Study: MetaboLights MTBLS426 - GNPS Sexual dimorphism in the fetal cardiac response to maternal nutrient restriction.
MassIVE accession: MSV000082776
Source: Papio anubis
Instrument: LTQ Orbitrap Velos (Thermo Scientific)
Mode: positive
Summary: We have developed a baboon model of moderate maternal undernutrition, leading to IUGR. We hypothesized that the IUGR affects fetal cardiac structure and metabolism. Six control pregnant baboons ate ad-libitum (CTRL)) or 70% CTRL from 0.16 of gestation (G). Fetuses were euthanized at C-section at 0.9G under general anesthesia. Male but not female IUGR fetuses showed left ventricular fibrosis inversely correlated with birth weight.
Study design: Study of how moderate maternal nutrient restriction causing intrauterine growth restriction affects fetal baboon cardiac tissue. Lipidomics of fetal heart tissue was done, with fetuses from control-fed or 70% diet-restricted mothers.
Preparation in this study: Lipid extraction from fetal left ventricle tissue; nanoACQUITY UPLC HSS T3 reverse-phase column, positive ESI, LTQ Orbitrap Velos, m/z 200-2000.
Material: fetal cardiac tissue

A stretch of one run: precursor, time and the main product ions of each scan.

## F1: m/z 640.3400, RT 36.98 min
341.373 32
499.601 14
516.628 22
542.648 17
543.400 21
575.444 17
580.158 18
583.452 26
584.381 47
596.425 25
597.271 11
599.905 34
600.554 14
605.972 13
609.789 13
621.826 17
622.542 29
623.493 100

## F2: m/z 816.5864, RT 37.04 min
183.974 16
341.286 6
392.365 6
548.384 4
620.514 8
631.744 5
639.498 7
657.643 10
675.604 16
716.595 7
737.563 4
755.624 6
757.700 4
780.613 17
782.652 21
784.604 6
798.615 100
799.465 4

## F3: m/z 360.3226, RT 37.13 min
119.107 7
167.019 8
174.163 6
212.250 12
220.167 5
240.248 6
246.307 9
256.190 18
258.174 6
296.275 25
306.255 6
323.014 24
332.349 9
342.387 63
343.365 100

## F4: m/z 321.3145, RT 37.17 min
95.085 9
97.101 10
107.085 1
109.101 8
111.080 2
111.117 7
121.101 3
123.117 6
125.096 1
125.132 2
135.117 5
137.132 3
149.133 4
151.148 2
163.148 3
177.164 1
303.305 19
321.315 100

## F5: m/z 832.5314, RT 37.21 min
93.069 3
95.086 5
109.101 4
124.075 5
142.026 3
155.012 3
184.073 100
257.190 16
267.269 3
299.201 5
310.310 14
341.305 58
395.315 10
439.342 4
479.374 7
639.499 6
649.520 4
657.506 8

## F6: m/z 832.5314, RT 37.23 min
310.351 30
341.316 100
439.439 51
453.445 14
465.458 33
477.518 20
562.442 22
588.456 13
639.650 13
655.673 24
673.629 33
691.648 36
773.672 15
780.649 44
796.634 53
798.656 64
800.745 25
814.626 97

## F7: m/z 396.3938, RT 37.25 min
130.098 25
158.154 10
172.067 10
192.171 15
223.137 49
250.237 12
252.143 20
298.207 13
315.144 12
324.766 9
336.396 16
350.399 12
360.407 10
361.410 22
368.452 17
377.779 15
378.394 92
379.434 100

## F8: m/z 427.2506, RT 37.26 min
179.001 6
194.996 13
197.011 6
210.991 9
213.006 5
229.001 8
247.063 9
261.079 3
263.059 12
265.074 13
277.074 3
279.054 5
279.090 9
281.069 7
295.085 3
297.064 3
347.152 5
427.251 100

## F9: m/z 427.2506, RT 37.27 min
178.938 65
180.980 9
194.948 49
197.074 8
211.004 17
247.011 79
261.058 83
263.130 43
265.094 15
269.202 20
277.072 27
279.090 49
287.277 9
329.150 100
345.031 25
347.236 33
363.223 9
395.352 13

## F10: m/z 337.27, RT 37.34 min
81.101 18
135.131 19
142.075 5
161.151 7
163.123 39
179.228 19
181.121 19
193.142 18
210.161 13
214.243 18
247.279 13
251.284 9
303.373 77
307.352 18
321.716 100

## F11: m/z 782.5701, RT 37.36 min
183.975 100
599.688 6
641.629 19
722.778 4
723.589 21
764.577 12

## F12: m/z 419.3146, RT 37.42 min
85.067 34
98.962 3
113.059 8
127.083 85
141.084 12
148.937 9
167.063 3
261.230 16
275.128 100
279.237 5
289.218 15
293.247 48
307.230 6
359.365 3
363.380 4
378.327 4
410.972 4

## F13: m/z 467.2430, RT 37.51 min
170.180 8
247.098 14
328.181 8
371.327 7
382.403 21
389.365 24
393.265 24
404.418 13
407.366 41
411.417 12
421.458 10
422.471 14
435.709 8
437.461 13
449.448 100
450.334 18
457.945 7
459.033 20

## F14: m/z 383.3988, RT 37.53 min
127.095 8
133.010 7
137.077 15
217.235 8
227.180 8
243.128 12
247.258 20
257.259 8
271.165 15
280.111 8
319.022 27
323.273 10
324.363 25
325.301 8
337.231 14
341.262 8
365.339 100
366.319 28

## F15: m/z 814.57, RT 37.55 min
184.019 24
341.312 11
461.388 6
495.580 4
594.615 7
629.697 47
634.614 4
637.698 6
655.656 28
673.631 73
753.685 7
754.714 7
755.651 19
770.735 14
771.701 7
778.699 16
780.813 5
796.688 100

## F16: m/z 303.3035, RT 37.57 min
80.978 23
95.090 28
109.106 28
121.042 38
123.048 28
135.029 100
137.148 22
149.127 68
163.119 59
165.085 24
177.113 42
191.092 33
193.238 16
205.230 39
207.172 33
219.220 36
233.169 28
261.296 30

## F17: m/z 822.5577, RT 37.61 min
146.982 11
184.073 67
599.502 3
639.495 100
681.507 8
763.488 15
822.569 2

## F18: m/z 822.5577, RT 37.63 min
184.056 4
637.685 5
639.757 14
681.746 9
763.636 100
779.763 5
804.728 17

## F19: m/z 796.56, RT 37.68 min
183.995 52
457.297 5
458.277 6
459.346 4
460.352 4
512.330 4
530.359 5
613.569 10
655.632 27
698.630 13
708.512 5
736.685 6
737.612 100
738.599 4
753.676 6
760.658 5
778.639 77
779.747 6

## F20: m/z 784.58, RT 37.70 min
183.970 100
184.987 8
339.321 4
392.240 2
520.413 4
599.676 3
601.574 3
625.721 5
643.006 2
643.662 43
661.588 2
723.381 2
724.753 3
725.624 10
766.095 3
766.712 32
767.644 4

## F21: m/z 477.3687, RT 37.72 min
168.009 8
211.042 8
316.256 12
349.407 11
362.432 13
363.291 10
395.300 8
417.456 43
419.496 17
421.113 18
429.191 9
435.015 16
445.515 18
448.121 40
455.445 24
459.493 100
460.476 64
468.989 20

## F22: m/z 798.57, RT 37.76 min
184.043 100
392.433 5
407.381 6
558.468 4
613.696 4
615.612 7
618.593 3
639.670 4
657.666 19
658.584 11
700.744 2
738.672 13
739.663 39
754.799 2
755.688 3
762.690 6
779.784 6
780.732 95

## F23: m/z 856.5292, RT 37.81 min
341.368 52
585.591 91
597.640 16
611.632 20
621.635 18
639.607 43
671.698 30
697.656 13
708.681 100
715.710 52
720.633 35
738.611 21
752.616 19
796.750 23
797.658 32
813.641 22
820.725 21
838.629 72

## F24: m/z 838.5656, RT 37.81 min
146.982 15
184.073 100
204.040 8
304.093 5
341.303 13
388.185 5
567.401 29
637.479 18
653.552 7
655.490 73
655.621 8
679.491 8
691.394 26
697.496 20
715.511 5
750.466 9
779.484 11
795.473 7

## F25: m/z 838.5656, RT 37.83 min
184.119 6
637.697 6
653.744 65
655.677 14
669.517 15
679.686 7
697.641 28
715.770 15
750.677 37
761.787 14
778.674 18
779.701 100
794.791 6
795.743 25
796.837 10
806.779 7
820.699 51
821.780 16

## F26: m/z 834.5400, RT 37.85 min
184.045 18
341.409 28
550.383 9
564.426 12
575.495 10
641.692 9
649.781 52
657.765 15
675.702 20
693.706 27
747.702 27
775.705 26
782.759 35
798.749 31
800.725 36
802.633 21
816.785 100
817.707 9

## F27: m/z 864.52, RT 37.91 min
99.044 5
123.117 4
142.010 3
142.027 3
151.111 4
155.011 4
173.081 4
176.077 3
184.073 33
264.137 4
341.305 37
395.315 6
439.341 100
485.346 15
505.906 3
608.454 3
681.507 14
805.496 12

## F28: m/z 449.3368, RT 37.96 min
110.099 8
137.041 7
141.997 7
290.194 13
306.132 10
307.277 7
351.407 11
361.279 7
383.247 10
386.283 10
390.143 12
391.328 15
393.226 24
405.427 10
420.126 22
431.423 100
432.377 32
433.444 10

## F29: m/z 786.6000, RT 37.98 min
183.991 100
518.406 5
522.405 2
548.598 3
601.608 24
627.605 8
645.595 30
688.724 3
727.618 4
728.664 7
743.662 3
768.634 34
769.458 4

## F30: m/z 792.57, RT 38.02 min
184.015 35
509.558 3
607.792 7
651.628 15
664.633 3
692.693 2
733.681 5
749.548 3
756.835 2
758.737 28
760.744 3
774.725 100
775.579 2
